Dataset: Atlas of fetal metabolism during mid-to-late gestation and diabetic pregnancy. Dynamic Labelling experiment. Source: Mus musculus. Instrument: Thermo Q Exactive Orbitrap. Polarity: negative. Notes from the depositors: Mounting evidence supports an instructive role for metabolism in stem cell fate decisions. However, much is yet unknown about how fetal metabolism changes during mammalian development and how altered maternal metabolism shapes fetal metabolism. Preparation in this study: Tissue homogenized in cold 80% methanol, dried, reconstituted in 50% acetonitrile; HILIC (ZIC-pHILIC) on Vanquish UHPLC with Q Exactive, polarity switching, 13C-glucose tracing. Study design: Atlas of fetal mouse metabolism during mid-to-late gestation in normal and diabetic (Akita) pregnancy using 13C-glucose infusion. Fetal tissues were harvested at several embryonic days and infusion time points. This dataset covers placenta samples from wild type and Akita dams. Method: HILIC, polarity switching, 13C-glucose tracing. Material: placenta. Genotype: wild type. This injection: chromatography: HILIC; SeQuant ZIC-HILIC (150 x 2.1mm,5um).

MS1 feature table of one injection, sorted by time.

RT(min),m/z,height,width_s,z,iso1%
4.53,249.0535,2.3e4,44,-,-
4.53,215.0657,2.1e4,35,-,-
4.53,134.0264,2.0e4,13,-,-
4.53,307.1649,1.8e4,95,-,-
4.53,138.0656,1.6e4,39,-,-
4.53,95.0235,1.4e4,42,-,-
4.58,157.0238,1.7e5,22,1,8
4.58,155.0445,1.5e5,31,-,-
4.58,322.0584,1.3e5,12,-,-
4.58,100.0388,1.3e5,19,-,-
4.58,268.0693,1.2e5,28,-,-
4.58,267.0573,7.8e4,25,-,-
4.58,267.0604,6.6e4,18,-,-
4.58,270.0824,5.7e4,25,-,-
4.58,307.1033,5.5e4,25,-,-
4.58,293.1130,5.4e4,41,-,-
4.58,348.0893,5.0e4,31,-,-
4.58,301.1188,4.8e4,15,-,-
4.58,350.1073,4.1e4,38,-,-
4.58,220.1174,3.9e4,34,-,-
4.58,351.0541,3.1e4,22,-,-
4.58,478.1584,2.8e4,25,-,-
4.58,173.0246,2.7e4,25,-,-
4.58,171.0394,2.0e4,32,-,-
4.58,176.1024,1.4e4,12,-,-
4.63,160.0962,1.8e5,31,-,-
4.63,259.1286,1.6e5,38,-,-
4.63,470.1867,7.2e4,25,1,22
4.63,281.0875,6.9e4,25,-,-
4.63,182.0555,4.9e4,29,-,-
4.63,217.0147,3.9e4,25,-,-
4.63,225.0978,3.8e4,15,-,-
4.63,199.0361,3.1e4,34,-,-
4.63,178.0529,3.1e4,37,-,-
4.63,587.2655,2.3e4,12,-,-
4.63,230.1020,2.2e4,38,-,-
4.63,77.9681,2.2e4,141,-,-
4.63,152.0467,2.2e4,12,-,-
4.63,520.2462,2.1e4,12,-,-
4.63,227.0910,1.8e4,63,-,-
4.68,384.1506,1.7e5,22,1,18
4.68,264.1076,1.6e5,22,1,11
4.68,158.1169,1.1e5,31,-,-
4.68,304.1024,9.8e4,12,-,-
4.68,615.3427,7.3e4,18,1,30
4.68,267.0872,6.6e4,25,-,-
4.68,381.1861,5.8e4,18,-,-
4.68,422.1064,5.6e4,25,-,-
4.68,498.2642,5.4e4,18,-,-
4.68,267.0841,5.1e4,22,-,-
4.68,192.0319,4.5e4,41,-,-
4.68,203.0703,3.9e4,12,-,-
4.68,732.4214,3.8e4,15,-,-
4.68,584.3007,3.7e4,19,-,-
4.68,222.0345,3.6e4,34,-,-
4.68,316.0648,3.0e4,19,-,-
4.68,267.0915,2.9e4,15,-,-
4.68,582.2467,2.3e4,18,-,-
4.68,173.0441,2.2e4,96,-,-
4.68,279.0974,1.8e4,22,-,-
4.68,176.0912,1.8e4,19,-,-
4.68,188.0913,1.7e4,60,-,-
4.68,207.0492,1.7e4,24,-,-
4.68,178.9922,1.5e4,25,-,-
4.68,169.1217,1.4e4,40,-,-
4.68,169.0853,1.4e4,109,-,-
4.73,171.0758,1.5e5,22,-,-
4.73,187.0834,1.3e5,47,1,10
4.73,116.0665,1.1e5,24,-,-
4.73,142.0646,9.6e4,19,-,-
4.73,134.0806,6.3e4,28,-,-
4.73,419.0616,6.3e4,37,-,-
4.73,159.0911,6.0e4,19,-,-
4.73,117.0672,6.0e4,28,-,-
4.73,849.4998,4.9e4,18,-,-
4.73,204.0784,4.0e4,19,-,-
4.73,265.0558,3.4e4,16,-,-
4.73,964.5242,3.3e4,22,-,-
4.73,181.0352,3.3e4,19,-,-
4.73,966.5786,3.3e4,15,-,-
4.73,212.0581,3.1e4,22,-,-
4.73,182.0477,3.0e4,15,-,-
4.73,501.2288,2.7e4,15,-,-
4.73,414.1688,2.6e4,12,-,-
4.73,201.0753,2.5e4,66,-,-
4.73,196.0553,2.4e4,34,-,-
4.73,199.0960,2.3e4,92,-,-
4.73,165.0752,2.2e4,18,-,-
4.73,157.0754,2.2e4,12,-,-
4.73,184.0600,2.1e4,19,-,-
4.73,186.0544,2.0e4,12,-,-
4.73,215.0909,1.8e4,66,-,-
4.73,699.3249,1.8e4,18,-,-
4.73,437.2383,1.8e4,12,-,-
4.73,209.0652,1.7e4,38,-,-
4.73,94.9822,1.5e4,37,-,-
4.73,244.1175,1.5e4,19,-,-
4.73,100.0025,1.4e4,95,-,-
4.73,158.9685,1.3e4,25,-,-
4.78,241.0371,1.5e5,16,1,22
